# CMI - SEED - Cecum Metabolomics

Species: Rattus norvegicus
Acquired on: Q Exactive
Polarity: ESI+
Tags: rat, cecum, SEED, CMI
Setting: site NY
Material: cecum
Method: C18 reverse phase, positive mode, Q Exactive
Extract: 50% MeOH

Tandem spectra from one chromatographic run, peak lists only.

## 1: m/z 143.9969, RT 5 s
Ion m/z	rel_int
56.9653	17
84.9378	20
84.9598	1000
97.0077	110
102.9481	60
102.9703	166
120.0236	312
120.9810	72
121.9663	114
122.0192	396

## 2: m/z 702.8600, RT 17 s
Ion m/z	rel_int
90.9766	468
158.9641	548
226.9516	1000
227.9556	20
294.9384	40
362.9264	119
430.9146	16

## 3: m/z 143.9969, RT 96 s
Ion m/z	rel_int
56.9654	16
78.9974	17
84.9598	1000
97.0075	125
102.9702	184
116.0499	15
120.0236	448
120.9813	63
121.9659	92
122.0193	444

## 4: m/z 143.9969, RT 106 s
Ion m/z	rel_int
56.9653	18
78.9974	23
84.9598	1000
97.0077	116
102.9703	182
120.0236	386
120.9808	22
121.9661	104
122.0193	399
125.9861	20

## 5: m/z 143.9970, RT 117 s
Ion m/z	rel_int
62.9295	17
84.9598	1000
97.0076	126
102.0130	19
102.9703	168
120.0236	383
120.9808	47
121.9661	173
122.0193	432
143.9972	16

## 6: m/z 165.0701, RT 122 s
Ion m/z	rel_int
82.1093	49
94.0315	47
120.0809	330
130.0511	50
131.1637	43
142.9670	1000
156.9577	67
165.0699	847

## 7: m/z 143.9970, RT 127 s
Ion m/z	rel_int
62.9295	46
78.9973	50
84.9598	1000
97.0077	141
102.0131	49
102.9703	155
120.0236	458
120.9809	28
121.9660	227
122.0192	590

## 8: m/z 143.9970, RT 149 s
Ion m/z	rel_int
62.9295	68
84.9598	1000
86.0965	62
97.0076	180
102.9704	142
103.9557	58
120.0236	520
120.9809	47
121.9662	370
122.0193	673

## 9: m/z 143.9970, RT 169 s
Ion m/z	rel_int
62.9294	90
84.9598	1000
97.0076	185
102.0134	60
102.9703	161
103.9561	64
120.0235	592
120.9813	33
121.9661	409
122.0192	759

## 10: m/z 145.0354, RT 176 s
Ion m/z	rel_int
62.9295	72
78.9972	17
84.9599	106
97.0078	81
103.9556	62
104.0087	19
105.0698	17
117.0700	19
121.9662	519
122.0192	1000

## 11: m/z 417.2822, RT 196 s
Ion m/z	rel_int
59.5394	54
64.2193	58
64.2988	56
84.7934	73
86.0964	310
88.5353	67
210.4199	71
210.9737	75
322.5737	76
417.2823	1000

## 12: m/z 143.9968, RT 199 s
Ion m/z	rel_int
60.9583	73
62.9294	129
84.9598	1000
97.0077	281
102.0134	62
102.9704	160
103.9560	69
120.0235	700
121.9662	681
122.0192	917

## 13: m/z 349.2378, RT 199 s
Ion m/z	rel_int
70.0656	62
81.0701	106
95.0855	93
133.1011	63
147.1169	121
157.1017	74
159.1169	74
173.1331	66
313.2167	101
349.2374	1000

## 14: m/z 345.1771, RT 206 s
Ion m/z	rel_int
85.9861	91
190.0840	127
273.1673	1000
327.1679	940

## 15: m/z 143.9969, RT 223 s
Ion m/z	rel_int
62.9295	155
79.0181	204
84.9599	789
88.0233	64
97.0077	205
102.9703	125
103.9556	99
120.0236	595
121.9663	815
122.0193	1000

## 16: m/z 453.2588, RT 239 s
Ion m/z	rel_int
64.9777	29
95.0848	24
142.9383	38
453.2580	1000

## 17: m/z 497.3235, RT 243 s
Ion m/z	rel_int
59.9560	52
64.9778	75
77.9934	56
91.1175	58
98.0601	291
142.0673	63
299.1673	68
432.3111	110
477.0885	88
497.3266	1000

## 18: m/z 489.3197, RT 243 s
Ion m/z	rel_int
80.9480	280
82.9451	60
83.0856	43
107.0126	37
123.1249	38
213.0116	51
447.2753	50
459.9086	53
489.3205	1000

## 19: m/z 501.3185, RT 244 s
Ion m/z	rel_int
64.9778	60
104.8640	51
176.1141	47
212.2380	47
276.2226	46
483.3096	107
501.3230	1000

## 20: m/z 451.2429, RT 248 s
Ion m/z	rel_int
76.9089	63
95.0854	66
110.0713	127
129.9549	58
156.0769	82
166.0607	60
191.8582	61
252.2417	59
293.6973	61
451.2415	1000

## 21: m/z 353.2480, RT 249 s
Ion m/z	rel_int
95.0854	91
145.1013	165
157.1013	161
159.1172	86
197.1327	152
211.1479	131
243.1381	116
307.2422	159
335.2371	200
353.2497	1000

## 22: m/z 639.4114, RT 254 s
Ion m/z	rel_int
232.1224	407
250.1331	67
257.1189	66
275.1268	174
353.2486	201
371.2584	1000
372.2654	69
389.2693	210
414.2636	68
439.2596	192

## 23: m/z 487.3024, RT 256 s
Ion m/z	rel_int
80.9476	70
146.8202	69
321.0186	96
358.1778	76
447.2737	678
465.2517	273
487.2998	1000

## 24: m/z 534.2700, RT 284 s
Ion m/z	rel_int
84.9917	44
209.0165	44
253.0029	43
429.2319	176
447.2437	412
465.2525	1000
466.2557	104

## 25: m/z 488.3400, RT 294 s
Ion m/z	rel_int
80.9480	192
82.9449	54
133.9563	43
465.2428	56
488.3402	1000

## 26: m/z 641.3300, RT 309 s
Ion m/z	rel_int
202.0842	15
212.0659	354
222.8176	11
224.0659	1000
225.0686	55
315.1681	172
337.1495	545
338.1528	61
349.1122	13
349.1486	118

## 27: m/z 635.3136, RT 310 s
Ion m/z	rel_int
117.0075	34
180.1020	48
224.0602	321
242.0708	45
331.1341	75
349.1434	1000
350.1471	68
367.1543	201
385.1473	40
510.2292	47

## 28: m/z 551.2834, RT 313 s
Ion m/z	rel_int
146.0576	152
180.1023	25
184.0733	23
202.0836	1000
203.0870	43
303.9562	23
325.1523	449
384.2238	25
403.1287	28
549.3079	24

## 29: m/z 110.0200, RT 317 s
Ion m/z	rel_int
67.0545	150
68.0498	18
69.0450	21
72.9373	22
77.9990	98
81.0700	45
86.0066	18
87.0041	1000
93.0447	22
96.0094	109

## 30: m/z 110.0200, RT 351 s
Ion m/z	rel_int
67.0546	66
69.0450	48
72.9374	18
77.9989	117
81.0699	17
87.0041	1000
88.0044	29
93.0446	15
96.0093	144
97.0097	13

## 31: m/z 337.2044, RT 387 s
Ion m/z	rel_int
81.0698	56
83.0859	59
95.0857	67
109.9851	55
318.0269	59
319.1957	83
337.2046	1000

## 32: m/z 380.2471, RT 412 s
Ion m/z	rel_int
123.0439	1000
124.0475	117
225.8457	51
314.0560	56
321.2097	60
339.2213	699
340.2232	54
357.2320	577
361.2736	321
362.2790	106

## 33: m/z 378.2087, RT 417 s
Ion m/z	rel_int
72.9375	32
333.1517	93
335.1668	396
337.1407	32
337.1820	1000
338.1852	124
353.1781	31
355.1924	481
356.1973	35
378.2120	31

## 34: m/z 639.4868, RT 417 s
Ion m/z	rel_int
321.2094	443
322.2116	25
324.9914	19
339.2208	1000
340.2247	122
357.2310	667
357.2736	32
358.2341	68
375.2404	34
639.4911	37

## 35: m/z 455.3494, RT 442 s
Ion m/z	rel_int
57.8197	22
92.2183	27
155.4086	28
165.0910	136
188.2840	27
188.7480	28
214.2559	27
239.4870	31
322.4644	29
455.3532	1000

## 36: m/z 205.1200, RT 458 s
Ion m/z	rel_int
72.9372	71
90.9476	37
102.0830	11
113.9636	1000
114.9656	18
131.9741	402
154.9903	84
163.0979	11
187.1113	14
205.1222	154

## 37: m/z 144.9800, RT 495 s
Ion m/z	rel_int
62.9295	198
103.9555	146
121.9661	1000
144.9822	55

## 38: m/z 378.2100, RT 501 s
Ion m/z	rel_int
153.1729	29
162.0072	26
182.9621	25
333.1513	139
335.1667	357
337.1819	1000
338.1858	157
353.1792	58
355.1930	621
356.1968	56

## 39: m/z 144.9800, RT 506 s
Ion m/z	rel_int
62.9294	178
103.9555	113
121.9661	1000
144.9825	40

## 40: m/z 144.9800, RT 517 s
Ion m/z	rel_int
62.9295	192
103.9556	119
120.9651	14
121.9661	1000
144.9823	36

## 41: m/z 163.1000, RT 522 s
Ion m/z	rel_int
72.9373	131
90.9476	52
105.0333	50
113.9636	415
122.0712	106
123.0791	22
131.9743	160
136.0868	18
146.0710	21
163.0977	1000

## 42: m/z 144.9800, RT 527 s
Ion m/z	rel_int
62.9294	200
103.9556	128
121.9661	1000
144.9823	45

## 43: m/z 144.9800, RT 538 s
Ion m/z	rel_int
62.9294	208
103.9556	120
120.9648	27
121.9661	1000
144.9820	45

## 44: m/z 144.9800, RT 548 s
Ion m/z	rel_int
62.9294	183
103.9555	133
120.9648	17
121.9661	1000
144.9821	49

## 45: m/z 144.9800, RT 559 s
Ion m/z	rel_int
62.9295	206
103.9555	112
120.9649	30
121.9661	1000
144.9821	44

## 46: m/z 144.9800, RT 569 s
Ion m/z	rel_int
62.9294	196
103.9555	127
120.9651	25
121.9661	1000
144.9821	44

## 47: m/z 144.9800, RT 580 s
Ion m/z	rel_int
62.9295	199
103.9556	140
120.9647	45
121.9661	1000
122.9645	31
144.9822	42

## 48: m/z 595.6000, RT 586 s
Ion m/z	rel_int
309.3255	171
310.3060	681
311.3127	1000
312.3170	269
327.3381	117
328.3403	176

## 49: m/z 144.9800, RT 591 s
Ion m/z	rel_int
62.9295	192
103.9555	134
120.9649	11
121.9661	1000
122.9701	11
144.9821	47

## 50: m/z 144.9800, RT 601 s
Ion m/z	rel_int
62.9294	163
103.9555	109
120.9650	14
121.9661	1000
144.9825	40

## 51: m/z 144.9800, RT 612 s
Ion m/z	rel_int
62.9294	172
103.9555	114
120.9650	14
121.9661	1000
144.9818	55

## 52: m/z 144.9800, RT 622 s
Ion m/z	rel_int
62.9294	183
103.9556	152
121.9661	1000
144.9823	35

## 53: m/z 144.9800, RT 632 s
Ion m/z	rel_int
62.9295	176
85.9253	12
103.9555	130
121.9661	1000
144.9820	31

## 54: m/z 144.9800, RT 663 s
Ion m/z	rel_int
62.9294	187
103.9556	101
120.9648	13
121.9660	1000
122.9700	14
131.9623	10
144.9825	44

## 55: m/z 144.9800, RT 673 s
Ion m/z	rel_int
62.9294	152
103.9554	107
111.8541	11
121.9661	1000
144.9817	49

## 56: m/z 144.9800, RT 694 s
Ion m/z	rel_int
60.8873	15
62.9294	206
82.0105	13
103.9559	109
121.9661	1000
125.9902	14
144.9818	65
